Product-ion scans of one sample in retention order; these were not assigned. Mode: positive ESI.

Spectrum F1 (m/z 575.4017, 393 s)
111.0418 31
128.0491 31
131.9958 36
139.0344 31
140.9442 39
240.9600 53
258.9011 30
393.2094 35
426.3795 32
433.8384 34
451.3321 37
453.1352 29
460.1104 34
531.1212 32
541.0985 32
546.5616 33
573.4150 37
575.4100 1000

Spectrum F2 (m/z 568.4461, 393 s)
102.0906 264
137.0979 170
185.0963 213
221.0460 213
233.0991 187
249.1311 200
263.1135 183
311.2910 1000
312.3004 217
312.3344 183
313.2978 221
329.2399 192
368.3489 843
368.7419 238
370.8585 174
394.3629 494
398.7708 179
506.2816 183

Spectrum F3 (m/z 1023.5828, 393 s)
213.0092 101
222.9024 101
250.9817 89
257.1147 442
277.1363 101
331.1821 101
383.1944 101
400.2985 121
421.1350 89
425.2008 123
507.9939 91
508.4156 128
509.1895 1000
510.2061 625
537.3920 753
537.4702 109
538.3974 279
539.4041 91

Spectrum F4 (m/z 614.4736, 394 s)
102.0956 591
110.9747 580
150.9285 568
160.9620 750
161.9148 648
196.9399 580
217.0105 534
222.9351 545
234.9866 523
240.9562 1000
270.0745 580
330.1000 580
385.1720 761
398.2781 648
463.2880 557
577.3373 852
612.4259 625
612.4604 614

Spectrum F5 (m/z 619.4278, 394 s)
161.0270 317
171.0644 385
171.9376 351
178.9429 378
186.9464 297
230.9948 317
235.0042 365
240.9605 1000
241.9850 317
242.9578 648
265.2097 324
273.1118 338
393.1664 331
409.1391 534
411.1362 432
537.3939 344
569.3199 317
577.3400 648

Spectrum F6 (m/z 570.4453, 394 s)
123.1155 349
133.0838 901
158.9651 283
165.0858 290
173.1350 290
237.0693 375
262.1780 309
309.2383 335
310.2051 283
311.2875 375
311.7003 296
368.3561 1000
369.3484 401
393.2138 309
403.9984 428
412.7991 283
485.0218 342
568.4480 316

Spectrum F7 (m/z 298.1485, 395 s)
105.0711 545
108.0772 515
134.0573 545
136.0455 1000
141.0742 525
144.9563 693
155.0347 505
162.9737 495
169.0574 505
171.0800 545
198.0722 515
198.9719 614
202.1701 505
233.0595 515
242.0924 713
243.0902 812
253.0196 525
282.1330 565

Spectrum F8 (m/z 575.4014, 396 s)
103.0589 431
151.0751 354
168.9381 888
220.9778 440
225.1484 302
234.8922 328
240.9576 1000
267.1319 388
267.2360 336
283.8160 302
310.2119 328
366.7568 422
439.3257 310
511.2061 543
533.2099 388
535.3815 336
559.9363 345
571.3873 310

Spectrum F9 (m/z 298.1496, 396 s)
96.0574 403
119.0875 437
120.0931 386
123.0447 420
131.0963 378
132.0964 428
135.1171 445
144.9648 882
163.1250 513
171.0826 420
182.0894 445
199.0654 807
214.0865 454
216.0906 437
216.9843 496
224.1255 378
242.0899 1000
266.1309 479

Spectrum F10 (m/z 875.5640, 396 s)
52.0496 144
128.9561 102
133.0672 107
189.1259 327
190.1400 111
226.9469 118
288.9360 129
340.2808 113
361.1754 871
362.1832 267
363.1880 200
363.2499 111
364.2796 113
444.3146 109
535.2111 113
537.3901 1000
538.3969 469
539.3884 140

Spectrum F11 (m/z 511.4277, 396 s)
82.9453 115
89.0146 124
104.9971 262
106.0424 108
115.0206 328
121.0642 888
122.0700 208
133.0364 286
133.0842 108
134.9459 124
143.0166 1000
161.0248 131
182.9176 126
199.2065 117
242.1284 637
243.1341 213
326.8136 110
409.1718 124

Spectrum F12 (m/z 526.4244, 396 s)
83.0142 695
129.9865 695
133.0842 966
143.0955 1000
177.1174 831
182.9957 695
203.0057 796
218.7492 678
219.0194 763
247.0961 678
313.8227 712
371.2186 763
385.1798 695
405.2107 915
406.2296 864
470.1589 780
493.1869 678
509.2054 780

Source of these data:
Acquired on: maXis
This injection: run type: standard; extract: methanol; dose: 10 µM
Project: NIH Pharmacologically Active Library
